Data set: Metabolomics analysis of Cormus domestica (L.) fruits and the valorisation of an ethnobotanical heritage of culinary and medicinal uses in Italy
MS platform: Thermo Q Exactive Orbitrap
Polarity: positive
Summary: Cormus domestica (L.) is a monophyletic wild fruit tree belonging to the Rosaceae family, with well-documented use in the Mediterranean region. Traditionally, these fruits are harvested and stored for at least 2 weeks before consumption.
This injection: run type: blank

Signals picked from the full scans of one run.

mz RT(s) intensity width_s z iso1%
163.987 783 1.1e7 70 - -
70.980 783 6.3e6 13 - -
306.932 783 5.1e6 8 - -
131.961 783 4.6e6 27 - -
162.991 783 3.8e6 4 - -
125.986 784 1.6e7 8 - -
130.987 784 1.5e7 4 - -
88.991 784 5.5e6 13 - -
182.029 784 2.9e6 67 - -
121.017 784 8.1e6 12 - -
825.693 784 2.7e6 27 1 62
302.936 784 1.5e7 7 1 7
274.906 784 9.3e6 7 - -
270.910 784 2.5e7 7 1 5
130.987 784 1.9e7 8 1 4
143.959 784 1.3e7 11 - -
184.985 784 7.8e6 11 - -
162.958 784 6.0e6 8 - -
168.947 784 3.8e6 7 - -
179.978 784 3.7e6 11 - -
450.357 784 3.2e6 8 - -
172.978 785 4.7e8 5 1 3
176.974 785 1.8e8 9 - -
142.949 785 8.4e7 8 1 14
166.985 785 5.4e7 12 1 4
120.979 785 4.1e7 12 - -
175.976 785 3.5e7 9 1 3
185.974 785 2.3e7 8 - -
151.949 785 1.9e7 8 1 15
158.963 785 1.7e7 9 - -
134.958 785 9.6e6 12 - -
199.011 785 6.8e6 12 - -
178.975 785 6.3e6 8 - -
207.001 785 4.8e6 7 - -
238.884 785 4.5e6 7 - -
136.954 785 4.1e6 11 - -
108.926 785 3.3e6 9 - -
201.006 785 2.8e6 10 - -
181.979 785 5.6e7 9 1 5
129.980 785 2.1e7 12 - -
200.973 785 1.1e7 8 - -
131.975 785 8.1e6 11 - -
205.005 785 7.2e6 9 - -
100.958 785 5.4e6 5 - -
314.884 785 3.9e6 7 - -
159.990 785 3.0e6 10 - -
316.883 785 2.9e6 7 - -
326.903 785 3.1e7 6 - -
160.960 785 8.7e6 8 1 16
294.876 785 7.5e6 6 - -
98.959 785 6.4e6 8 - -
312.888 785 4.1e6 52 - -
204.969 785 4.0e6 9 - -
128.989 785 3.3e6 8 - -
174.975 786 2.7e8 9 - -
140.952 786 1.5e8 9 1 2
202.970 786 6.7e6 8 - -
105.963 786 4.3e6 7 - -
177.977 786 4.0e6 7 - -
167.963 786 2.7e6 8 - -
96.962 786 9.2e6 8 - -
296.873 786 8.2e6 6 - -
335.903 786 3.4e6 5 - -
339.898 786 3.2e6 5 - -
209.000 786 3.0e6 8 - -
149.953 786 3.4e7 8 - -
328.899 786 3.4e7 6 1 18
332.895 786 1.3e7 5 1 19
298.871 786 7.1e6 5 - -
337.900 786 4.1e6 5 - -
87.080 787 6.5e7 14 - -
175.985 787 5.8e7 12 - -
84.959 787 3.4e7 2 - -
177.980 787 2.2e7 11 1 4
123.982 787 4.7e6 11 - -
162.005 787 4.3e6 11 - -
127.964 787 3.9e6 11 - -
300.869 787 3.2e6 5 - -
122.975 787 1.5e7 12 - -
121.987 787 1.2e7 12 - -
132.983 787 6.1e6 12 - -
118.964 787 3.8e6 11 - -
208.011 787 3.3e6 12 - -
149.023 787 2.9e6 13 - -
172.972 787 2.9e6 5 - -
155.029 787 6.3e6 9 - -
141.050 788 5.9e6 9 - -
186.981 788 3.1e6 12 - -
322.951 788 2.7e6 10 - -
643.526 788 3.2e6 4 - -
170.978 788 3.1e6 11 - -
84.959 789 3.1e7 6 - -
205.987 789 1.0e7 18 - -
127.034 789 4.5e6 9 - -
160.990 789 2.9e6 14 - -
159.982 790 1.0e7 13 - -
286.882 790 8.8e6 7 - -
149.002 790 5.7e6 8 - -
181.028 790 4.6e6 12 - -
290.878 790 3.8e6 7 - -
192.008 790 1.4e7 12 - -
139.054 790 8.8e6 12 - -
167.049 790 3.3e6 8 - -
182.985 790 3.1e6 7 - -
151.005 791 9.3e7 11 1 4
136.989 791 2.0e7 23 1 3
153.070 791 1.2e7 7 - -
197.010 791 5.4e6 7 - -
171.989 791 4.5e6 8 - -
88.968 791 3.1e6 10 - -
160.953 791 3.1e6 7 - -
278.888 791 3.0e6 5 - -
153.034 791 3.0e6 24 - -
164.984 791 2.7e8 8 1 3
118.979 791 1.2e8 12 1 2
132.958 791 1.1e8 10 1 2
173.985 791 7.0e7 9 1 4
162.989 791 1.6e7 9 - -
318.909 791 1.1e7 7 1 7
192.979 791 7.3e6 7 - -
130.963 791 6.5e6 9 - -
165.985 791 5.8e6 9 - -
262.916 791 5.3e6 6 - -
288.879 791 4.7e6 7 - -
322.904 791 4.3e6 7 - -
179.000 791 3.8e6 8 - -
145.990 791 3.6e6 40 - -
119.979 791 2.7e6 12 - -
141.958 791 4.1e7 9 1 3
101.096 791 3.0e7 134 - -
127.979 791 2.1e7 10 - -
160.005 791 1.3e7 9 - -
88.084 791 4.1e6 134 - -
146.974 791 3.3e6 10 - -
133.958 791 2.7e6 7 - -
87.080 792 6.5e7 4 - -
174.988 792 2.8e6 3 - -
75.044 793 1.4e7 166 - -
130.987 793 8.3e6 3 - -
73.065 793 8.7e6 14 1 5
162.950 794 5.8e6 5 - -
164.947 794 5.0e6 4 1 16
216.999 795 3.6e6 3 - -
154.955 795 6.6e6 3 - -
163.956 795 2.8e6 2 - -
126.981 796 8.8e7 3 1 2
94.955 796 9.3e6 6 - -
171.979 796 3.5e7 6 - -
173.977 796 1.6e7 6 - -
180.979 796 4.6e6 6 - -
96.953 796 4.1e6 7 - -
135.982 796 3.0e7 7 1 4
139.953 796 1.4e7 7 - -
182.023 796 9.7e6 8 - -
141.951 796 6.4e6 6 - -
149.997 796 6.1e6 8 - -
112.966 796 5.3e6 15 - -
269.910 796 3.6e6 5 - -
148.953 796 3.5e6 7 - -
144.982 797 2.1e7 7 1 5
103.955 797 3.3e6 8 - -
114.964 797 2.7e6 16 - -
119.987 800 3.3e6 12 - -
171.033 800 1.3e7 14 - -
196.003 801 3.7e7 12 1 3
141.002 801 3.5e6 17 - -
173.029 802 1.2e8 7 1 4
163.976 802 6.2e7 21 1 3
172.032 802 1.2e7 14 - -
174.028 802 8.8e6 14 - -
125.039 802 6.6e6 22 - -
161.981 802 3.9e6 20 - -
130.159 803 2.4e7 105 - -
173.029 803 1.1e8 3 - -
191.972 807 2.9e6 35 - -
181.987 808 6.2e6 38 - -
173.029 809 6.5e7 3 - -
187.008 809 8.8e6 33 1 4
159.013 814 1.8e7 42 - -
104.963 814 9.4e6 40 - -
150.969 815 1.3e7 48 1 2
122.974 825 3.0e6 40 - -
102.970 837 4.7e6 42 - -
140.952 837 4.6e6 5 - -
158.963 837 4.5e6 5 - -
135.982 837 4.4e6 5 - -
121.966 843 1.3e7 1 - -
144.982 843 9.5e6 1 1 4
149.953 843 5.8e6 2 - -
123.964 843 5.6e6 1 - -
135.982 843 5.4e6 1 - -
112.966 843 3.8e6 1 - -
151.949 843 3.5e6 2 - -
144.948 843 2.7e6 1 - -
271.263 853 4.0e6 58 - -
102.970 854 4.1e6 1 - -
121.966 856 1.1e7 1 - -
123.964 856 5.2e6 1 - -
102.970 856 4.2e6 11 - -
135.982 856 3.4e6 1 - -
118.942 856 3.2e6 52 - -
136.953 856 3.2e6 42 - -
148.953 857 3.2e6 1 - -
102.970 867 3.6e6 5 - -
102.970 874 3.2e6 4 - -
102.970 875 3.4e6 2 - -
102.970 878 3.2e6 2 - -
102.970 879 3.1e6 2 - -
102.970 883 3.2e6 6 - -
102.970 893 2.9e6 6 - -
102.970 899 2.8e6 2 - -
